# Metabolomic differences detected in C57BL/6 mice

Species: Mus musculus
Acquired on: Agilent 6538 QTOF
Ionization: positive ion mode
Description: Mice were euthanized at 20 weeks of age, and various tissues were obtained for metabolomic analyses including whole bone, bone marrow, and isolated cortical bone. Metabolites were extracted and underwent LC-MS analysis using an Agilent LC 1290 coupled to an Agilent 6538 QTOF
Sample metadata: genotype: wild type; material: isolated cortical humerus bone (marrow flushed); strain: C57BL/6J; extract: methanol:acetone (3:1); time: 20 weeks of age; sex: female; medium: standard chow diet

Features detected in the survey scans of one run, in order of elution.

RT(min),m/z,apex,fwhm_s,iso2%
12.92,126.124,1.3e3,18,-
12.97,134.891,3.4e3,34,-
12.97,214.915,2.9e3,72,-
12.97,109.073,1.4e3,37,-
12.99,217.097,4.1e3,20,-
12.99,285.276,2.1e3,10,-
13.01,217.103,5.0e3,49,-
13.08,226.152,1.4e3,26,-
13.10,305.154,2.0e3,15,-
13.10,114.955,1.7e3,15,-
13.17,120.964,3.0e3,30,-
13.17,139.104,1.8e3,31,-
13.17,174.143,1.7e3,18,-
13.17,301.134,1.7e3,40,-
13.17,256.261,1.3e3,30,-
13.22,141.953,2.3e3,34,-
13.26,243.888,1.4e3,34,-
13.33,143.995,2.5e3,78,-
13.40,193.923,2.4e3,65,-
13.42,115.960,1.7e3,20,-
13.42,198.909,1.4e3,8,-
13.49,205.905,1.4e3,26,-
13.56,305.154,1.6e3,11,-
13.60,177.955,2.0e3,46,-
13.63,141.957,2.3e3,22,-
13.63,139.104,2.1e3,46,-
13.63,114.955,1.8e3,19,-
13.67,111.940,2.1e3,29,-
13.67,259.108,1.6e3,22,-
13.72,109.073,1.4e3,18,-
13.74,138.097,9.6e3,35,-
13.74,143.991,2.2e3,18,-
13.76,142.974,2.8e3,22,-
13.83,220.880,1.6e3,15,-
13.85,108.957,3.6e3,102,-
13.92,120.964,2.4e3,29,-
13.92,353.263,2.2e3,64,-
13.94,217.097,3.9e3,16,-
13.99,141.953,2.8e3,48,-
13.99,162.916,1.4e3,29,-
14.03,142.945,3.0e3,20,-
14.03,285.271,2.2e3,12,-
14.03,109.073,1.7e3,14,-
14.17,285.276,2.5e3,44,-
14.19,142.974,2.6e3,20,-
14.24,102.951,1.8e3,33,-
14.26,138.097,7.5e3,8,-
14.28,114.955,1.8e3,16,-
14.31,124.959,3.0e3,11,-
14.31,226.901,1.6e3,20,-
14.35,141.957,2.4e3,19,-
14.35,305.148,1.4e3,19,-
14.37,111.940,1.4e3,22,-
14.40,258.247,1.5e3,15,-
14.44,166.128,1.4e3,8,-
14.44,231.900,1.4e3,16,-
14.47,137.102,2.8e3,27,-
14.47,226.948,1.5e3,8,-
14.49,107.965,5.2e3,459,-
14.49,217.103,4.6e3,41,-
14.49,250.174,1.6e3,18,-
14.53,138.101,7.7e3,16,-
14.56,285.271,2.3e3,10,-
14.62,166.128,1.6e3,26,-
14.62,158.976,1.4e3,16,-
14.62,234.902,1.4e3,25,-
14.67,217.097,4.7e3,12,-
14.67,143.995,2.5e3,38,-
14.67,231.905,1.9e3,65,-
14.67,116.928,1.5e3,18,-
14.69,244.915,2.1e3,35,-
14.74,245.095,1.7e3,11,-
14.76,215.119,1.9e3,147,-
14.78,142.945,2.9e3,12,-
14.78,305.148,1.5e3,8,-
14.81,301.134,1.6e3,79,-
14.83,124.959,3.6e3,20,-
14.83,294.896,1.6e3,26,-
14.83,244.910,1.4e3,15,-
14.85,148.110,1.8e3,8,-
14.90,141.953,2.5e3,30,-
14.92,102.951,1.6e3,40,-
14.92,245.133,1.5e3,7,-
14.94,217.097,4.9e3,35,-
14.94,244.915,2.1e3,20,-
14.96,353.256,2.4e3,15,-
14.99,138.101,7.2e3,15,-
15.01,285.271,2.2e3,18,-
15.01,139.104,1.6e3,7,-
15.01,116.973,1.3e3,11,-
15.06,142.945,3.1e3,38,-
15.08,158.972,1.9e3,15,-
15.10,353.263,2.0e3,20,-
15.10,126.957,1.6e3,18,-
15.10,114.951,1.5e3,8,-
15.12,137.102,2.4e3,22,-
15.15,150.123,2.0e3,14,-
15.15,267.113,1.4e3,30,-
15.17,134.891,2.4e3,10,-
15.19,217.103,4.5e3,40,-
15.19,285.276,2.0e3,15,-
15.21,143.995,1.9e3,68,-
15.21,245.095,1.6e3,25,-
15.24,148.105,1.6e3,15,-
15.24,177.955,1.4e3,12,-
15.24,245.133,1.4e3,16,-
15.26,138.101,6.2e3,27,-
15.28,193.923,2.5e3,38,-
15.28,141.957,2.0e3,12,-
15.28,198.909,1.8e3,23,-
15.31,246.900,1.5e3,8,-
15.33,123.962,3.0e3,11,-
15.33,116.973,1.4e3,19,-
15.35,114.951,2.3e3,14,-
15.37,134.887,2.1e3,14,-
15.37,291.187,1.6e3,7,-
15.37,231.905,1.6e3,19,-
15.40,285.271,2.4e3,10,-
15.46,230.884,1.4e3,59,-
15.49,147.028,2.4e3,16,-
15.49,133.924,2.0e3,29,-
15.53,285.276,2.4e3,10,-
15.55,226.948,1.8e3,27,-
15.55,296.882,1.5e3,15,-
15.55,243.936,1.4e3,7,-
15.60,114.955,1.8e3,19,-
15.60,305.148,1.6e3,12,-
15.65,220.927,1.4e3,10,-
15.65,200.901,1.4e3,16,-
15.67,141.953,2.7e3,18,-
15.69,239.234,1.4e3,37,-
15.71,288.918,1.4e3,52,-
15.74,217.097,4.2e3,11,-
15.74,142.945,2.4e3,10,-
15.76,245.133,1.6e3,10,-
15.78,136.110,4.6e3,49,-
15.78,143.991,1.7e3,18,-
15.83,142.974,2.6e3,10,-
15.87,110.941,1.6e3,27,-
15.90,217.103,3.9e3,18,-
15.90,141.957,2.1e3,16,-
15.90,245.095,1.7e3,11,-
15.90,240.953,1.6e3,11,-
15.92,134.887,1.9e3,16,-
15.94,220.932,1.4e3,10,-
15.96,120.968,2.7e3,10,-
15.96,285.271,2.5e3,26,-
16.01,162.916,1.4e3,18,-
16.10,285.276,2.6e3,15,-
16.10,198.909,1.5e3,42,-
16.12,138.994,2.3e3,34,-
16.17,217.097,3.9e3,23,-
16.17,193.928,1.9e3,25,-
16.17,114.951,1.9e3,10,-
16.19,138.097,6.1e3,10,-
16.21,137.102,2.5e3,15,-
16.21,231.905,1.6e3,34,-
16.24,120.078,2.0e3,49,-
16.28,226.948,2.3e3,11,-
16.28,158.972,2.2e3,14,-
16.28,239.234,1.4e3,16,-
16.30,108.961,2.2e3,11,-
16.30,126.961,1.5e3,15,-
16.33,147.087,3.4e3,19,-
16.33,215.124,1.7e3,12,-
16.33,245.095,1.6e3,14,-
16.35,138.101,5.3e3,41,-
16.39,305.148,1.6e3,19,-
16.42,143.995,1.9e3,15,-
16.42,220.932,1.8e3,8,-
16.42,161.977,1.5e3,22,-
16.46,111.940,1.5e3,31,-
16.46,134.093,1.5e3,23,-
16.51,138.097,4.6e3,12,-
16.53,353.263,2.2e3,105,-
16.55,114.955,2.5e3,10,-
16.55,138.994,1.9e3,10,-
16.55,116.973,1.7e3,20,-
16.60,142.945,3.3e3,46,-
16.69,226.901,2.0e3,8,-
16.71,141.957,3.3e3,7,-
16.71,134.891,2.5e3,69,-
16.74,220.932,1.9e3,14,-
16.76,217.097,3.9e3,18,-
16.76,294.896,1.8e3,89,-
16.80,120.968,3.3e3,11,-
16.80,133.004,1.7e3,26,-
16.83,132.899,1.4e3,12,-
16.85,174.143,1.6e3,33,-
16.87,114.951,2.0e3,10,-
16.89,136.057,3.5e3,25,-
16.89,226.901,1.7e3,25,-
16.92,125.984,1.9e3,41,-
16.94,120.964,3.5e3,8,-
16.96,158.976,2.1e3,19,-
16.99,193.928,2.3e3,18,-
17.01,137.106,1.7e3,14,-
17.08,217.103,3.9e3,31,-
17.08,161.977,2.1e3,23,-
17.10,120.968,4.6e3,8,-
17.10,136.110,3.1e3,14,-
17.12,114.955,2.1e3,15,-
17.14,134.887,2.5e3,10,-
17.19,120.964,4.0e3,16,-
17.19,138.101,3.8e3,34,-
17.19,126.124,2.8e3,29,-
17.23,214.915,3.1e3,112,-
17.23,183.971,1.9e3,42,-
17.23,114.951,1.9e3,10,-
17.23,143.995,1.8e3,59,-
17.23,245.095,1.6e3,41,-
17.28,138.097,4.1e3,29,-
17.28,116.973,3.1e3,37,-
17.28,240.953,2.3e3,71,-
17.28,109.099,1.4e3,44,-
17.30,193.923,2.4e3,74,-
17.33,108.077,1.9e3,72,-
17.33,137.106,1.7e3,18,-
17.33,342.231,1.4e3,22,-
17.35,198.909,1.8e3,37,-
17.35,128.948,1.7e3,14,-
17.39,102.951,1.5e3,23,-
17.42,285.276,2.5e3,49,-
17.42,289.155,1.3e3,46,-
17.44,231.905,1.6e3,31,-
17.46,120.968,3.8e3,18,-
17.46,244.915,3.3e3,253,-
17.46,164.992,2.0e3,14,-
17.46,105.008,1.7e3,22,-
17.46,160.176,1.3e3,18,-
17.48,215.124,2.0e3,23,-
17.48,125.984,1.8e3,16,-
17.60,193.928,2.4e3,19,-
17.64,141.953,5.5e3,33,-
17.67,245.133,1.4e3,25,-
17.69,142.974,2.7e3,14,-
17.69,132.899,1.7e3,33,-
17.71,147.028,3.5e3,183,-
17.71,126.965,1.4e3,15,-
17.73,138.097,4.2e3,10,-
17.73,99.998,2.2e3,121,-
17.76,130.155,2.4e3,27,-
17.78,158.976,2.1e3,15,-
17.78,301.134,1.8e3,60,-
17.80,239.234,1.4e3,35,-
17.83,168.933,3.2e3,125,-
17.83,111.943,1.6e3,14,-
17.85,138.101,2.9e3,14,-
17.87,305.154,1.5e3,8,-
17.87,160.176,1.5e3,11,-
17.89,120.968,5.5e3,20,-
17.89,198.909,1.6e3,57,-
17.89,370.262,1.4e3,11,-
17.89,296.888,1.4e3,20,-
17.94,141.957,5.4e3,48,-
17.94,285.276,2.4e3,30,-
17.96,137.106,1.6e3,22,-
17.98,158.972,2.5e3,84,-
17.98,111.940,1.6e3,20,-
18.01,245.095,1.7e3,14,-
18.01,236.851,1.5e3,23,-
18.03,150.933,1.4e3,14,-
18.10,217.103,4.1e3,49,-
18.10,133.008,1.4e3,15,-
18.12,141.953,5.9e3,14,-
18.12,285.271,2.6e3,16,-
18.14,126.961,2.5e3,25,-
18.14,143.995,1.6e3,35,-
18.17,193.923,5.0e3,19,-
18.17,133.004,1.9e3,11,-
18.19,245.133,1.5e3,20,-
18.21,161.977,2.1e3,48,-
18.23,149.042,2.0e3,54,-
18.26,204.884,1.7e3,14,-
18.28,166.936,3.5e3,139,-
18.30,138.101,2.9e3,16,-
18.30,220.932,1.8e3,18,-
18.32,168.951,3.1e3,27,-
18.35,120.968,7.2e3,14,-
18.35,301.140,1.7e3,16,-
18.35,305.239,1.5e3,15,-
18.37,194.932,1.0e4,358,-
18.37,285.276,2.7e3,38,-
18.37,162.903,1.6e3,18,-
18.39,138.097,3.1e3,45,-
18.39,99.998,2.3e3,29,-
18.42,158.976,2.7e3,14,-
18.42,105.008,1.7e3,65,-
18.42,150.933,1.6e3,18,-
18.46,267.113,1.4e3,42,-
18.51,226.948,1.6e3,10,-
18.53,107.006,3.1e3,147,-
18.53,168.933,2.7e3,19,-
18.53,111.940,1.8e3,10,-
18.53,172.856,1.5e3,22,-
18.53,245.095,1.5e3,16,-
18.57,120.964,8.9e3,20,-
18.57,316.794,1.6e3,78,-
18.62,231.249,1.8e3,44,-
18.64,193.928,4.6e3,23,-
18.64,217.103,4.0e3,22,-
18.64,143.995,1.7e3,25,-
18.67,285.271,3.4e3,14,-
18.67,226.901,2.1e3,10,-
18.69,214.915,3.4e3,74,-
18.69,215.119,1.6e3,54,-
18.69,137.102,1.4e3,11,-
18.71,139.959,1.6e3,37,-
18.73,160.982,1.9e3,34,-
18.73,254.860,1.4e3,10,-
18.76,192.937,4.2e3,238,-
18.76,128.948,3.5e3,151,-
18.76,210.906,1.4e3,16,-
18.82,126.124,2.2e3,15,-
18.85,193.923,4.8e3,37,-
18.85,204.889,1.5e3,61,-
18.87,120.968,9.1e3,27,-
18.87,138.994,3.6e3,83,-
18.87,130.998,2.8e3,129,-
18.89,168.951,2.7e3,49,-
18.89,240.953,2.3e3,33,-
18.89,220.932,1.7e3,11,-
18.91,301.134,2.0e3,25,-
18.94,107.947,8.5e3,188,-
18.94,285.271,1.9e3,11,-
18.96,137.962,3.5e3,41,-
18.96,172.856,2.0e3,18,-
18.98,208.906,1.9e3,83,-
18.98,425.210,1.3e3,65,-
19.01,140.956,9.3e3,278,-
19.01,305.239,1.4e3,11,-
19.05,285.276,2.2e3,7,-
19.05,226.901,1.7e3,16,-
19.05,198.909,1.4e3,33,-
19.07,150.929,2.4e3,22,-
19.12,102.937,4.1e3,193,-
19.12,246.857,3.4e3,84,-
19.12,149.042,2.5e3,22,-
19.12,236.851,1.7e3,44,-
19.14,116.973,5.2e3,176,-
19.14,285.271,2.2e3,5,-
19.16,138.097,2.4e3,18,-
19.16,117.931,2.3e3,54,-
19.16,172.856,2.2e3,57,-
19.16,294.896,1.9e3,30,-
19.16,149.935,1.8e3,33,-
19.19,175.915,5.6e3,191,-
19.19,146.077,4.2e3,90,-
19.19,305.239,1.6e3,27,-
19.21,172.861,2.1e3,34,-
19.23,126.961,3.2e3,61,-
19.23,204.884,1.7e3,41,-
19.23,105.008,1.4e3,8,-
19.28,209.978,1.4e3,140,-
19.30,158.972,3.1e3,68,-
19.32,120.964,1.0e4,40,-
19.32,115.956,8.9e3,180,-
19.32,142.974,2.2e3,14,-
19.32,1259.932,2.0e3,714,-
19.37,123.962,9.7e3,191,-
19.37,193.928,5.9e3,42,-
19.37,210.906,1.8e3,14,-
19.37,297.164,1.5e3,97,-
19.39,150.933,2.8e3,33,-
19.39,111.943,2.5e3,52,-
19.39,121.968,2.0e3,53,-
19.39,99.998,1.6e3,18,-
19.39,243.936,1.5e3,53,-
19.41,141.957,9.5e3,10,-
19.41,133.924,4.5e3,94,-
19.41,245.095,1.6e3,23,-
19.44,289.155,1.3e3,8,-
19.48,125.984,2.2e3,8,-
19.51,120.968,8.6e3,10,-
19.51,1243.958,2.8e3,241,-
19.51,201.883,1.8e3,129,-
19.51,160.982,1.5e3,19,-
19.53,181.981,6.9e3,222,-
19.55,114.955,5.1e3,148,-
19.55,164.992,3.0e3,189,-
19.55,195.909,2.2e3,123,-
19.57,134.891,6.9e3,188,-
19.57,193.923,4.9e3,15,-
19.60,230.884,6.1e3,139,-
19.60,112.046,1.3e3,16,-
19.64,152.901,5.1e3,193,-
19.64,138.101,2.2e3,12,-
19.64,143.995,1.5e3,29,-
19.66,120.964,7.6e3,16,-
19.66,285.276,2.9e3,40,-
19.66,353.263,2.6e3,27,-
19.66,125.984,2.1e3,7,-
19.69,142.974,2.6e3,15,-
19.71,178.024,2.3e3,138,-
19.73,130.998,3.0e3,80,-
19.73,195.904,1.8e3,10,-
19.75,134.887,5.9e3,11,-
19.78,111.940,3.0e3,23,-
19.78,108.077,1.4e3,20,-
19.78,120.078,1.4e3,27,-
